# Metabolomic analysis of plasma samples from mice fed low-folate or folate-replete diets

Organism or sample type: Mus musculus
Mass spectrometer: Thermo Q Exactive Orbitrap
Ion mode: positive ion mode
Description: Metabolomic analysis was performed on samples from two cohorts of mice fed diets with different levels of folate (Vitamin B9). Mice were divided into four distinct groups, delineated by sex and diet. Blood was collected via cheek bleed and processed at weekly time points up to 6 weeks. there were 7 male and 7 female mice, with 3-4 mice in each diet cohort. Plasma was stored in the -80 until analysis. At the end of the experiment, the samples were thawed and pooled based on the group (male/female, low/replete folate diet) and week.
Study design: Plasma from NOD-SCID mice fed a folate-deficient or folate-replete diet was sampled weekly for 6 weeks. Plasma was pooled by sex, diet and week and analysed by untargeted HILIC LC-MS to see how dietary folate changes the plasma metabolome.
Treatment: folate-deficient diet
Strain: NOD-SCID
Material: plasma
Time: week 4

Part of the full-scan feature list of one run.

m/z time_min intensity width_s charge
115.075 2.83 9.4e4 17 -
211.108 2.83 9.3e4 12 -
102.091 2.85 8.0e5 20 -
175.087 2.85 3.3e5 28 -
864.575 2.85 1.9e5 59 -
184.133 2.85 1.5e5 39 -
280.157 2.85 1.5e5 6 -
92.675 2.85 1.3e5 17 -
815.693 2.85 1.3e5 18 -
258.170 2.85 1.2e5 28 -
304.211 2.85 1.2e5 12 -
162.076 2.87 5.3e5 33 -
212.105 2.87 3.5e5 41 -
208.154 2.87 3.0e5 28 -
764.520 2.87 1.7e5 13 -
264.123 2.87 1.6e5 21 -
98.060 2.87 1.2e5 12 -
284.295 2.87 1.0e5 6 -
202.107 2.89 3.6e5 14 -
85.065 2.89 3.1e5 8 -
202.213 2.89 1.4e5 8 -
181.122 2.89 8.5e4 8 -
204.187 2.91 5.4e5 7 -
202.258 2.91 3.9e5 15 -
245.095 2.91 3.1e5 21 -
836.545 2.91 2.5e5 123 -
160.097 2.91 2.4e5 27 -
745.556 2.91 1.2e5 18 -
81.045 2.91 1.2e5 14 -
129.066 2.91 9.8e4 20 -
207.124 2.93 3.5e5 220 -
181.097 2.93 2.4e5 22 -
167.107 2.93 2.2e5 38 -
403.215 2.93 1.6e5 9 -
206.175 2.95 4.6e5 18 -
235.118 2.95 3.9e5 19 -
249.185 2.95 1.2e5 7 -
252.144 2.95 1.1e5 8 -
830.412 2.95 1.1e5 13 -
119.085 2.95 1.0e5 9 -
841.400 2.95 9.1e4 11 -
215.103 2.95 8.5e4 13 -
217.107 2.97 8.4e5 38 1
192.069 2.97 2.9e5 20 -
92.082 2.97 1.8e5 18 -
101.071 2.97 1.7e5 32 -
178.108 2.97 1.6e5 8 -
911.978 2.97 1.6e5 21 2
398.193 2.97 1.6e5 24 -
109.076 2.97 1.4e5 12 -
155.070 2.97 1.4e5 58 -
257.099 2.97 1.2e5 13 -
244.227 2.97 1.1e5 9 -
336.193 2.97 8.7e4 12 -
118.065 2.99 3.7e5 21 -
123.091 2.99 3.0e5 8 -
205.086 2.99 1.8e5 183 -
80.049 2.99 1.7e5 15 -
183.102 2.99 1.1e5 31 -
402.212 3.01 5.6e5 14 -
144.066 3.01 4.1e5 24 -
157.170 3.01 3.5e5 36 -
251.103 3.01 2.8e5 25 -
204.069 3.01 2.1e5 25 -
87.286 3.01 1.4e5 17 -
271.166 3.01 1.3e5 21 -
434.334 3.01 1.3e5 20 -
797.587 3.01 1.3e5 14 -
164.082 3.01 1.2e5 9 -
804.737 3.01 1.2e5 11 -
250.988 3.01 1.0e5 8 -
287.269 3.01 8.1e4 15 -
127.050 3.03 6.2e5 14 -
180.066 3.03 5.8e5 17 -
130.065 3.03 4.4e5 39 -
829.752 3.03 4.0e5 26 -
92.639 3.03 2.3e5 37 -
92.602 3.03 1.9e5 19 -
314.180 3.03 1.7e5 18 -
265.118 3.03 1.4e5 15 -
92.732 3.03 1.3e5 12 -
152.071 3.03 1.1e5 43 -
212.127 3.03 1.1e5 11 -
256.263 3.03 9.4e4 20 -
92.713 3.03 8.1e4 20 -
124.052 3.05 4.2e5 12 -
105.033 3.05 4.1e5 17 -
842.735 3.05 3.8e5 32 -
621.063 3.05 3.7e5 58 -
92.083 3.05 2.3e5 27 -
904.466 3.05 1.6e5 70 -
79.041 3.05 1.5e5 6 -
155.082 3.05 1.5e5 25 -
934.459 3.05 1.2e5 17 -
149.096 3.05 1.1e5 28 -
84.044 3.05 1.1e5 32 -
92.822 3.05 1.0e5 19 -
181.061 3.05 1.0e5 9 -
92.120 3.05 9.7e4 15 -
304.165 3.05 8.9e4 14 -
177.066 3.07 4.7e5 11 -
112.076 3.07 1.8e5 25 -
226.107 3.07 9.3e4 21 -
775.601 3.07 8.6e4 11 -
87.623 3.07 8.5e4 30 -
150.058 3.09 5.2e5 9 -
220.137 3.09 1.6e5 19 -
175.048 3.09 1.6e5 8 -
248.222 3.09 1.2e5 9 -
86.060 3.11 8.0e5 15 -
190.050 3.11 7.6e5 17 -
201.102 3.11 3.6e5 19 -
840.399 3.11 2.5e5 33 1
220.108 3.11 1.7e5 18 -
969.655 3.11 1.1e5 21 -
371.315 3.11 1.1e5 26 -
127.112 3.11 1.1e5 14 -
280.154 3.11 1.0e5 14 -
251.000 3.11 1.0e5 17 -
862.628 3.11 1.0e5 35 -
200.164 3.11 8.1e4 26 -
842.401 3.13 2.9e5 58 -
122.060 3.13 2.4e5 13 -
231.124 3.13 2.3e5 38 -
73.076 3.13 2.0e5 32 -
229.097 3.13 1.9e5 20 -
92.676 3.13 1.7e5 18 -
159.092 3.13 1.7e5 19 -
203.110 3.13 1.5e5 14 -
205.097 3.13 1.5e5 19 -
200.084 3.13 1.4e5 13 -
152.107 3.13 1.3e5 34 -
107.070 3.13 1.3e5 12 -
157.097 3.13 1.1e5 12 -
829.554 3.13 1.1e5 27 -
284.295 3.13 1.0e5 12 -
496.359 3.13 8.0e4 12 -
212.013 3.15 1.7e5 77 -
242.223 3.15 1.5e5 61 -
192.087 3.17 4.5e5 12 -
188.071 3.17 3.5e5 18 -
840.732 3.17 3.4e5 29 -
176.038 3.17 8.9e4 12 -
836.076 3.19 9.4e5 101 -
247.173 3.19 4.8e5 24 -
103.955 3.19 3.7e5 49 -
124.112 3.19 3.5e5 24 -
239.175 3.19 2.0e5 24 -
804.403 3.19 1.9e5 34 -
830.087 3.19 1.6e5 15 -
843.403 3.19 1.5e5 18 -
494.324 3.19 1.2e5 11 -
126.055 3.19 1.1e5 94 -
138.055 3.19 9.9e4 7 -
120.081 3.19 8.6e4 6 -
92.785 3.19 8.2e4 30 -
250.093 3.21 2.7e5 13 -
272.186 3.21 1.9e5 30 -
176.118 3.21 1.2e5 14 -
212.128 3.21 1.1e5 6 -
199.108 3.21 1.1e5 7 -
140.034 3.21 9.4e4 15 -
92.713 3.21 9.1e4 95 -
104.071 3.23 5.9e5 74 -
188.128 3.23 3.5e5 26 -
257.149 3.23 3.3e5 184 -
634.340 3.23 2.6e5 32 -
223.118 3.23 2.4e5 29 -
324.845 3.23 1.3e5 7 -
171.077 3.23 9.7e4 15 -
906.599 3.23 8.1e4 17 -
137.096 3.23 7.8e4 10 -
154.086 3.25 6.4e5 14 -
212.106 3.25 3.6e5 24 -
228.232 3.25 3.4e5 33 -
836.745 3.25 2.2e5 32 -
229.119 3.25 1.2e5 43 -
831.077 3.25 1.2e5 18 -
140.071 3.25 1.0e5 14 -
98.071 3.27 5.8e5 11 -
142.123 3.27 5.0e5 30 -
237.911 3.27 1.9e5 14 -
92.602 3.27 1.4e5 12 -
905.469 3.27 1.2e5 30 -
129.066 3.27 1.2e5 11 -
156.138 3.27 1.1e5 29 -
243.149 3.27 8.8e4 11 -
81.045 3.27 8.6e4 20 -
656.322 3.27 8.2e4 20 -
92.676 3.29 1.4e5 20 -
856.579 3.29 1.4e5 8 -
865.579 3.29 1.1e5 20 -
802.626 3.29 1.1e5 24 -
635.343 3.29 1.0e5 11 -
212.112 3.29 8.3e4 15 -
212.085 3.31 4.0e5 76 -
146.081 3.31 1.5e5 23 -
804.068 3.31 1.4e5 31 -
209.129 3.31 1.3e5 31 -
135.080 3.31 1.2e5 26 -
714.617 3.31 1.2e5 12 -
92.732 3.31 1.1e5 12 -
888.569 3.31 1.1e5 77 -
210.110 3.31 8.4e4 11 -
331.002 3.31 8.0e4 10 -
193.159 3.31 7.9e4 14 -
244.154 3.33 2.2e5 24 -
184.170 3.33 1.5e5 43 -
198.113 3.33 9.9e4 27 -
824.614 3.33 9.2e4 21 -
249.185 3.33 7.8e4 8 -
128.071 3.35 3.9e5 90 -
253.128 3.35 2.1e5 31 -
212.109 3.35 1.9e5 31 -
125.096 3.35 1.8e5 38 -
153.114 3.35 1.8e5 11 -
120.081 3.35 1.0e5 18 -
391.157 3.35 9.7e4 39 -
140.082 3.37 3.5e5 15 -
178.053 3.37 2.9e5 18 -
149.071 3.37 1.8e5 19 -
111.092 3.37 1.4e5 11 -
212.078 3.37 1.1e5 20 -
256.263 3.37 9.8e4 18 -
215.103 3.37 8.1e4 14 -
188.092 3.39 2.0e5 27 -
279.134 3.39 1.4e5 36 -
263.139 3.39 1.3e5 38 -
186.113 3.39 1.2e5 15 -
831.570 3.39 1.0e5 23 -
152.082 3.39 8.2e4 24 -
84.620 3.41 1.8e5 6 -
92.602 3.41 1.4e5 11 -
139.087 3.41 1.0e5 79 -
797.586 3.41 9.0e4 13 -
123.117 3.41 8.8e4 18 -
173.081 3.42 4.4e5 56 -
167.082 3.42 3.3e5 23 -
896.768 3.42 1.3e5 125 -
87.287 3.42 1.1e5 6 -
550.388 3.42 9.4e4 11 -
203.139 3.42 9.2e4 23 -
445.165 3.42 8.5e4 13 -
92.120 3.42 8.3e4 38 -
190.098 3.44 1.3e5 49 -
794.566 3.44 1.2e5 14 -
636.555 3.44 1.1e5 14 -
200.237 3.44 1.1e5 20 -
331.150 3.44 1.1e5 36 -
282.191 3.44 1.1e5 10 -
934.460 3.44 1.1e5 18 -
906.599 3.44 1.1e5 17 -
263.102 3.46 2.1e5 20 -
89.729 3.46 1.3e5 35 -
160.133 3.48 5.6e5 20 1
452.737 3.48 4.4e5 62 1
127.039 3.48 3.9e5 18 -
211.144 3.48 2.1e5 30 -
843.403 3.48 1.6e5 12 -
208.191 3.48 9.2e4 31 -
380.173 3.48 8.5e4 10 -
383.217 3.50 6.8e5 201 -
233.092 3.50 4.6e5 18 -
84.508 3.50 3.8e5 27 -
114.128 3.50 2.8e5 20 -
843.069 3.50 2.7e5 39 -
92.083 3.50 1.7e5 13 -
156.063 3.50 1.2e5 13 -
758.625 3.50 1.1e5 25 -
599.503 3.50 8.2e4 12 -
88.076 3.52 9.0e5 333 -
90.177 3.52 1.2e5 14 -
76.039 3.52 9.5e4 17 -
98.984 3.52 9.0e4 25 -
185.092 3.54 8.9e5 20 -
154.061 3.54 7.0e5 18 -
195.077 3.54 2.8e5 23 -
212.081 3.54 1.5e5 10 -
165.102 3.54 8.5e4 18 -
286.103 3.56 2.7e5 19 -
242.284 3.56 2.2e5 48 -
92.602 3.56 1.3e5 11 -
829.553 3.56 1.1e5 18 -
139.075 3.56 1.1e5 40 -
249.185 3.56 1.0e5 20 -
213.160 3.56 9.2e4 14 -
141.004 3.58 4.5e5 16 -
92.639 3.58 2.0e5 23 -
220.206 3.58 9.8e4 30 -
899.787 3.58 9.4e4 27 -
151.112 3.58 9.3e4 12 -
331.002 3.58 8.8e4 25 -
157.097 3.58 8.3e4 7 -
112.051 3.60 2.0e5 20 -
232.142 3.60 1.2e5 13 -
109.032 3.60 1.1e5 7 -
87.287 3.60 1.1e5 16 -
243.149 3.60 1.0e5 26 -
87.044 3.60 8.8e4 14 -
329.005 3.62 2.6e5 129 -
873.771 3.62 1.1e5 65 -
205.118 3.62 1.1e5 16 -
126.103 3.64 9.3e5 8 -
103.087 3.64 6.1e5 7 -
151.098 3.64 4.4e5 8 -
142.086 3.64 3.6e5 23 -
113.071 3.64 3.0e5 24 -
453.239 3.64 2.7e5 43 -
874.783 3.64 2.5e5 114 -
172.072 3.64 2.1e5 13 -
138.103 3.64 1.8e5 17 -
178.108 3.64 1.7e5 7 -
84.056 3.64 1.4e5 24 -
204.123 3.64 1.3e5 45 -
830.086 3.64 1.0e5 16 -
856.579 3.64 8.8e4 22 -
233.113 3.64 8.6e4 24 -
280.163 3.64 8.4e4 8 -
170.081 3.64 8.3e4 18 -
121.040 3.66 3.0e5 14 -
240.102 3.66 2.8e5 18 -
377.145 3.66 2.7e5 23 -
120.044 3.66 2.7e5 17 -
113.035 3.66 1.6e5 16 -
690.617 3.66 1.4e5 86 -
109.076 3.66 1.4e5 45 -
92.601 3.66 1.3e5 24 -
281.149 3.66 9.5e4 7 -
143.154 3.66 8.8e4 31 -
92.822 3.66 8.2e4 43 -
766.572 3.66 8.1e4 33 -
141.066 3.68 1.0e5 38 -
115.075 3.68 9.7e4 14 -
100.112 3.68 9.6e4 31 -
297.160 3.68 9.5e4 82 -
788.671 3.68 8.4e4 8 -
545.343 3.68 8.2e4 14 -
98.071 3.70 5.9e5 11 -
229.155 3.70 3.4e5 39 -
151.061 3.70 2.2e5 12 -
84.620 3.70 1.7e5 5 -
271.166 3.70 9.7e4 19 -
798.598 3.70 9.6e4 22 -
714.617 3.70 9.4e4 13 -
848.767 3.70 8.5e4 12 -
830.745 3.70 8.2e4 12 -
160.097 3.72 2.5e5 18 -
271.075 3.72 1.4e5 24 -
159.092 3.72 1.1e5 19 -
132.102 3.72 7.9e4 17 -
118.123 3.74 3.8e5 17 -
276.196 3.74 3.8e5 191 -
251.000 3.74 1.3e5 31 -
175.090 3.74 1.0e5 63 -
152.071 3.74 1.0e5 7 -
169.086 3.74 7.7e4 26 -
319.139 3.76 1.6e5 29 -
622.064 3.76 1.1e5 8 -
150.113 3.78 6.7e5 22 -
245.150 3.78 2.0e5 45 -
92.083 3.78 1.6e5 14 -
84.620 3.78 1.5e5 24 -
897.772 3.78 1.3e5 32 -
180.088 3.78 1.0e5 19 -
371.315 3.78 7.8e4 23 -
212.014 3.80 1.6e5 41 -
241.093 3.80 1.5e5 14 -
312.130 3.80 1.2e5 23 -
251.047 3.80 1.0e5 22 -
359.131 3.80 9.9e4 32 -
860.544 3.80 9.5e4 8 -
401.247 3.80 8.8e4 43 -
420.332 3.80 8.4e4 67 -
283.104 3.80 7.8e4 13 -
150.055 3.82 5.2e5 16 -
468.235 3.82 2.4e5 52 -
875.787 3.82 1.6e5 101 -
877.802 3.82 1.3e5 42 -
267.171 3.82 9.0e4 23 -
906.598 3.82 9.0e4 13 -
143.107 3.82 7.8e4 30 -
85.076 3.84 9.1e5 7 -
168.066 3.84 5.1e5 14 -
124.039 3.84 1.9e5 21 -
158.118 3.84 1.2e5 37 -
127.050 3.84 9.2e4 25 -
212.106 3.86 3.7e5 76 -
212.081 3.86 1.4e5 14 -
92.732 3.86 9.9e4 15 -
841.401 3.88 1.5e5 42 -
366.210 3.88 1.1e5 73 -
122.060 3.88 1.0e5 12 -
236.073 3.88 9.9e4 71 -
831.569 3.88 8.3e4 15 -
87.175 3.90 1.7e5 12 -
90.177 3.90 1.1e5 13 -
89.729 3.90 1.1e5 29 -
213.160 3.90 8.8e4 13 -
189.123 3.90 8.1e4 36 -
838.558 3.90 7.9e4 18 -
